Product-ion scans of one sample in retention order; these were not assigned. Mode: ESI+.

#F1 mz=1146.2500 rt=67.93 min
strong (>30%): 552.7108 594.7561
medium (5-30%): 593.8512 759.7090 1128.2439
weak (<5%): 300.3170 538.7061 553.6172 554.5566 592.8114 595.5908 608.7729 622.8131 661.8851 760.8591 773.6849 811.6874 893.7733 1034.0477 1086.1484 1110.1252 1114.2021 1116.5472 1129.4637

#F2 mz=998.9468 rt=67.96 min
strong (>30%): 184.0734 746.5137
medium (5-30%): 95.0861 106.8439 106.8499 106.8941 164.1841 240.9481 379.0845 431.8836 433.8464 446.0481 494.2242 528.6574 588.9952 594.1549 642.3000 674.1776 694.2719 745.5051 747.5146 817.6271 824.2537 881.1508 918.6771 950.8229 980.8953

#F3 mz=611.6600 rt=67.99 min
strong (>30%): 355.0704 356.0708
medium (5-30%): 149.0450 191.1795 221.0844 222.0850 239.0951 240.0956 281.0512 282.0525 285.0097 286.0102 299.0621 300.0625 301.3298 401.9853 416.0374
weak (<5%): 109.1016 167.0552 300.3257 302.3336 357.3921 358.3960 400.9849 415.0372 419.9975 490.0572 592.6677

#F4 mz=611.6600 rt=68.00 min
strong (>30%): 355.1009 356.0898 357.1272
medium (5-30%): 221.0804 372.2254 373.4217 578.2159 592.7793 593.8278 594.8198
weak (<5%): 191.1011 222.0895 267.0211 268.1085 280.9831 282.0834 283.1051 358.4104 371.0679 415.2610 416.1479 417.1307 547.6791 551.5840 553.5172 555.6347 575.7189 579.2380

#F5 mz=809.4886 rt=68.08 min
strong (>30%): 435.5213 750.6693 791.8575
medium (5-30%): 184.2067 340.0365 552.7513 625.6612 626.7307 749.6381 751.6753 753.8802 781.9281 790.9210 792.6663
weak (<5%): 291.2957 333.3202 347.3751 459.5031 527.5842 555.5928 557.6334 569.7073 581.6303 583.2982 685.9830 747.6047 765.9092 779.6442

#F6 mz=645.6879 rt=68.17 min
strong (>30%): 627.7117
medium (5-30%): 477.5523 519.5952 561.6514 585.6043 587.6608 603.7097 609.7855 613.7791 628.7248
weak (<5%): 151.1124 165.1722 207.1619 295.2852 309.3525 351.4180 365.4532 459.6975 491.6870 533.6882 543.7747 547.5624 557.5145 569.6554 571.6558 575.6348 589.7203 599.8367

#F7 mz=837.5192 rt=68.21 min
strong (>30%): 445.5169 463.5427
medium (5-30%): 340.0830 778.7814 820.5695
weak (<5%): 446.1589 446.8278 462.2126 464.4406 480.7202 777.7933 779.8514 780.8452 781.7727 819.3694

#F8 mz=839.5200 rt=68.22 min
strong (>30%): 445.5240 463.5626 762.7263 780.7112 792.7468 821.9806 822.6497
medium (5-30%): 184.1336 333.3201 340.1198 341.1476 342.0615 466.2454 571.5125 654.7526 779.7886 782.0105 783.7303 791.8594 793.6606 804.0287 819.5083 821.2177
weak (<5%): 306.3750 552.7797 654.0511 778.6396 781.3168

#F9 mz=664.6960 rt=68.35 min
strong (>30%): 608.5094 629.7413 646.7989
medium (5-30%): 552.4478 607.6089 611.8363 647.7687
weak (<5%): 167.1975 340.4104 380.4013 410.4161 551.3666 590.7683 604.7064 606.7988 609.1672 618.7031 628.9245 630.5974 645.8635

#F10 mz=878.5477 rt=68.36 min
strong (>30%): 184.0331 597.6396 598.5919 859.9547 860.9078
medium (5-30%): 311.3463 595.6231 596.6707 599.6117 600.6122 604.6830 614.7451 620.7784 653.9115 679.6716 737.7887 793.0942 818.1794 818.8521 819.8313 820.9318 821.8394 822.8561 835.9677 842.9962 843.9276 846.9772 861.8347

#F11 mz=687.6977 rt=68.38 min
strong (>30%): 669.7996
medium (5-30%): 351.3506 365.3868 379.3754 393.4056 407.4142 421.4554 435.4577 449.5203 463.4800 477.4868 491.5348 505.5549 519.5896 533.5786 547.5853 554.7245 555.7087 556.7211 561.6516 575.6324 589.6237 603.6310 617.7135 629.7607 631.7522 651.7795 668.8826

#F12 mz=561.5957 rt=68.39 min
strong (>30%): 543.6949 544.5845
medium (5-30%): 123.0452 165.1351 207.1815 253.2292 264.2649 267.2747 281.2791 292.2950 293.3202 295.2995 309.3049 323.3835 337.3420 351.4216 365.4174 379.4263 393.4493 418.4333 421.4914 435.4951 463.5677 489.5115 491.6938 503.4319 529.4763 542.9677

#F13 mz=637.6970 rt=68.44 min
strong (>30%): 591.8152 619.6768 620.7858
medium (5-30%): 259.1995 367.3758 544.7487 567.5745 577.6103 581.3701 591.0436 602.7405 605.5833 609.9164
weak (<5%): 269.2738 356.4265 357.3728 381.4101 525.4247 549.6316 562.7127 564.9683 573.6839 584.8508 592.6208 593.4362 595.7213 601.9432 603.6180

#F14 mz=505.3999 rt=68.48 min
strong (>30%): 487.4923
medium (5-30%): 252.9979 281.1742 283.1440 445.4992 447.4012 469.5025 470.4332 488.3449
weak (<5%): 111.1189 123.1266 125.1684 137.0452 151.1513 165.1625 207.1320 221.1916 235.1990 297.2030 337.4124 345.2592 393.4681 417.2640 429.4844 431.4337 449.4856 489.1221 497.1683

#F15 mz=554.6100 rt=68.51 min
strong (>30%): 297.3353 554.6154
medium (5-30%): 296.3319 535.6020 536.6056
weak (<5%): 298.3386 300.3264 301.3302

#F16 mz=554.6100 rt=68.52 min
strong (>30%): 535.8788
medium (5-30%): 536.9943

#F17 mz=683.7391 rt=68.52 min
strong (>30%): 553.6118
medium (5-30%): 132.1385 552.6086
weak (<5%): 133.1418 296.3316 297.3350 359.0284 535.6003

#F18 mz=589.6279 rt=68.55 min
strong (>30%): 571.7095
medium (5-30%): 151.1123 193.1742 267.2857 309.3686 323.3506 337.3738 365.4165 393.4733 407.5012 421.4610 435.4629 463.5443 477.5778 491.6704 505.7288 519.6307 533.6203 571.0142 572.6912
weak (<5%): 137.1533 179.1835 281.3160 295.3067 319.3893 487.6716 531.5491 553.7306

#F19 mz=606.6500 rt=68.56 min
strong (>30%): 284.3200
medium (5-30%): 300.3438 312.3870 588.7431 589.7415
weak (<5%): 270.2914 285.1383 298.3616 326.3987 341.3894 350.4276 587.7676

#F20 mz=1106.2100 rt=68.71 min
strong (>30%): 552.6075 553.6110 554.6142
weak (<5%): 296.3322 297.3359 535.6046

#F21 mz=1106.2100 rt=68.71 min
strong (>30%): 552.7817 553.7496 554.7061
weak (<5%): 555.5644

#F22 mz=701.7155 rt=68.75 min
strong (>30%): 683.7997
medium (5-30%): 267.1956 281.2000 309.2411 323.2357 337.3175 351.3475 365.3456 379.4277 407.4181 421.4541 449.4902 463.4819 491.5411 505.6014 533.6047 561.5729 575.6307 603.7411 617.6962 641.6735 643.8380 645.7400 655.7867 665.7614 682.8961 684.6505
weak (<5%): 253.2226

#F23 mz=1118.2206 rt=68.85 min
strong (>30%): 552.6078 566.6236
medium (5-30%): 296.3314
weak (<5%): 106.8999 254.2838 282.3170 300.3264 310.3466 324.3634 352.3933 376.7009 529.4173 534.5964 548.6157

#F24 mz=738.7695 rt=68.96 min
strong (>30%): 607.8383 720.8180 721.7712
medium (5-30%): 361.4104 378.3593 439.5209 521.6904 611.7749 613.9239 650.8182 655.8721 669.8929 673.8525 678.7212 680.7111 682.7051 685.9213 703.8176
weak (<5%): 443.5392 596.7461 597.5391 606.7609 633.2592 662.7388 666.8439 667.8496 675.7600 679.5964

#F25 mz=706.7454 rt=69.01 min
strong (>30%): 671.8641 689.8358
medium (5-30%): 653.8098 671.0205 688.8881
weak (<5%): 167.1750 184.1669 382.4403 549.6610 580.5101 613.8558 622.9024 632.8224 646.9507 648.8088 660.8993 672.8444 674.9122 687.9386

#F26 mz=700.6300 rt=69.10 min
strong (>30%): 682.8999 683.7228
medium (5-30%): 554.7643 555.7280 567.8224 568.7180 569.7992 572.6863 642.6929 665.7094 681.8703
weak (<5%): 441.4508 518.7122 537.6151 551.6057 553.6880 571.7564 602.7814 640.6915 641.8331 643.7452 658.9255 664.5823 666.9242 668.8204 670.8872 671.8906 672.8188

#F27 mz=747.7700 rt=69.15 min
strong (>30%): 184.0734
medium (5-30%): 185.0769
weak (<5%): 95.0857 97.1013 109.1017 111.1170 121.1012 123.1169 124.1199 125.0001 243.1736 463.2203 606.5458 649.5012 729.7773

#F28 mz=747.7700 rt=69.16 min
strong (>30%): 606.7301 729.8500
medium (5-30%): 184.0493 687.8339 711.8613 715.8031 730.7919
weak (<5%): 185.0387 463.5327 464.4742 467.4405 505.3445 548.4945 589.9738 605.7683 649.6991 673.6890 685.9539 689.1495 689.9758 691.7787 702.9890 704.1630 705.0814 705.9624 712.8726 713.8109 720.0229

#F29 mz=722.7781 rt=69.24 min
strong (>30%): 687.8568 705.0183 705.8517
medium (5-30%): 647.8191 662.7487 664.7537 669.8405 704.0641
weak (<5%): 217.2051 367.4412 438.4381 467.5732 591.7775 595.3805 596.5859 599.6644 643.8853 646.8871 648.9243 650.8082 659.9410 661.7051 663.7147 666.8416 667.7535 686.9908 690.8262 706.6924

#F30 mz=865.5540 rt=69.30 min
strong (>30%): 491.5705
medium (5-30%): 340.0690 848.3893
weak (<5%): 377.3478 490.2590 492.4741 552.7465 805.8688 806.8912 809.9366 847.0635 849.2399

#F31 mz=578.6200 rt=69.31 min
strong (>30%): 560.7647 561.7565
medium (5-30%): 294.3622 559.7987

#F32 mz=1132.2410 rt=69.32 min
strong (>30%): 552.6074 580.6393
medium (5-30%): 217.2215
weak (<5%): 102.8572 148.1895 237.0294 282.8632 302.7797 353.8183 390.0273 645.3380 646.6136 722.0869 768.0508 769.6889 836.6415 890.8215 1078.0037

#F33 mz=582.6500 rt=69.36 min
strong (>30%): 563.9456
weak (<5%): 564.8690

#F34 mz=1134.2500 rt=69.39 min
strong (>30%): 552.6077 553.6111 554.6147 580.6393 581.6425 582.6459
medium (5-30%): 296.3313 297.3348 324.3620 325.3652 563.6317
weak (<5%): 268.3011 269.3036 282.3154 298.3362 300.3254 301.3285 352.3940 353.3978 534.6006 535.6025 536.6040 562.6312 564.6354

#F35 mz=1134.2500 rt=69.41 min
strong (>30%): 552.7867 553.7671 554.7311 580.7983 581.7918 582.7468
weak (<5%): 555.5825 583.4783

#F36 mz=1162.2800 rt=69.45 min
strong (>30%): 580.6396 581.6426 582.6460
weak (<5%): 296.3308 297.3347 324.3621 325.3660 563.6337

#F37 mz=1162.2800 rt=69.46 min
strong (>30%): 580.8772 581.8024 582.7241
weak (<5%): 563.8031 583.5076

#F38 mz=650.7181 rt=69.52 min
strong (>30%): 295.3168 323.3806 632.7201 633.7672
medium (5-30%): 300.3304 310.3810 328.3764
weak (<5%): 139.0686 153.1399 155.1194 167.0998 169.1265 267.2078 272.2747 285.3506 286.3221 296.2112 324.3665 325.3919 326.3503 370.3839 381.4555 382.4125 384.4745 590.6979 592.6970 594.5963 608.7383

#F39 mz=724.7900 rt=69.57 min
strong (>30%): 706.8865
medium (5-30%): 364.3813 607.7878 669.7052 688.8071 689.8197 706.0144 707.8125
weak (<5%): 173.0812 201.0968 361.3443 592.7042 593.7446 606.6796 626.7103 647.9204 652.7650 664.3412 666.7313 668.7722 671.8389 675.8984

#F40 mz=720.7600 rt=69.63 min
strong (>30%): 703.0010 703.8401
medium (5-30%): 283.2873 367.4317 409.3402 685.8295 702.0846
weak (<5%): 184.1182 227.2207 241.2573 297.3171 325.3232 339.4008 353.3732 381.4454 395.4828 423.4659 437.5108 465.5125 493.5627 521.7103 549.5186 579.7005 605.7821 647.9124 660.8420 662.8030 667.9381

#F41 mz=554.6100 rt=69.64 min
strong (>30%): 554.6152
medium (5-30%): 296.3317 297.3351 535.6016 536.6053
weak (<5%): 298.3384 300.3264 301.3300

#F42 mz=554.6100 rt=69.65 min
strong (>30%): 535.8644
medium (5-30%): 536.8597

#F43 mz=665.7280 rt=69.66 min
strong (>30%): 609.5277 647.7853 648.7786
medium (5-30%): 171.1185 227.2154 245.1600 300.3418 301.3629 553.5450 605.6585 607.6038 608.5938 630.6663 646.9393
weak (<5%): 156.1675 203.2411 397.1260 483.5500 497.5923 552.4255 576.8149 577.7433 594.8463 595.8940 610.4410 619.7920 629.6157 636.1185

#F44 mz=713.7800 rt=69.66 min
strong (>30%): 581.6422 582.6456
medium (5-30%): 132.1384 133.1418
weak (<5%): 95.0856 97.1012 107.0850 109.1013 111.1166 121.1012 123.1169 125.0970 135.1164 137.1328 167.1430 580.6373 695.7332 712.2522

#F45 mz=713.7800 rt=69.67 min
strong (>30%): 581.8055 582.7694
medium (5-30%): 580.8438
weak (<5%): 583.8274 694.9688 695.8555

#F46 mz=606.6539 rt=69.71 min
strong (>30%): 588.8029
medium (5-30%): 294.3617 587.8013 589.7803

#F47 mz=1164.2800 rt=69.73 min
strong (>30%): 581.8024 582.7779 583.7256
medium (5-30%): 580.7846 584.7292
weak (<5%): 564.7362

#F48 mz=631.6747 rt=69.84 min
strong (>30%): 613.7382
medium (5-30%): 151.1158 165.1316 351.4137 365.4211 393.3864 407.4487 421.5137 435.5321 449.5501 463.5603 477.6903 491.6811 505.6165 533.7054 547.6672 561.7097 575.7856 595.7253 614.6490
weak (<5%): 179.2212 193.2165 295.2948 309.3397 375.3242 529.6874 573.5831 612.7699

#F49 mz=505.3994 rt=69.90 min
strong (>30%): 487.5221
medium (5-30%): 151.1266 253.1385 281.1513 283.1532 379.4398 393.3850 417.2370 431.4100 445.4226 447.3850 461.4796 469.5364 488.4383 497.1161
weak (<5%): 137.1181 139.0783 181.1359 263.2963 305.3570 361.2408 363.9829 381.4484 403.4477 407.3983 446.3912 459.4030 463.6508

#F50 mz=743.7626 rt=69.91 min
strong (>30%): 725.8962
medium (5-30%): 267.2342 281.2204 295.2757 309.3250 323.3209 337.3780 351.4033 365.4167 379.4483 393.4234 435.5145 473.4598 477.6509 491.5688 505.6837 603.7699 617.6928 655.8102 659.8374 683.7504 685.8693 697.9612 707.8781
weak (<5%): 463.5331 519.6627 673.8137 726.8815

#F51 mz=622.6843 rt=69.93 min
strong (>30%): 300.3476 338.4198 604.7797 605.7332
medium (5-30%): 267.2908 298.3248 323.3956 328.3772 354.4148 562.6592 604.1779
weak (<5%): 301.3632 309.3833 337.3626 353.4257 355.4101 357.3549 366.4375 384.4486 534.6062 564.5912 576.6243 577.9073 578.7669 590.8824 592.7579

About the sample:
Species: Homo sapiens
Mass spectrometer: LTQ Orbitrap Velos
Sample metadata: time: 24 h; treatment: icMERS-CoV infection; method: lipidomics LC-MS/MS, HSST3 column, positive mode; material: primary lung fibroblasts
Data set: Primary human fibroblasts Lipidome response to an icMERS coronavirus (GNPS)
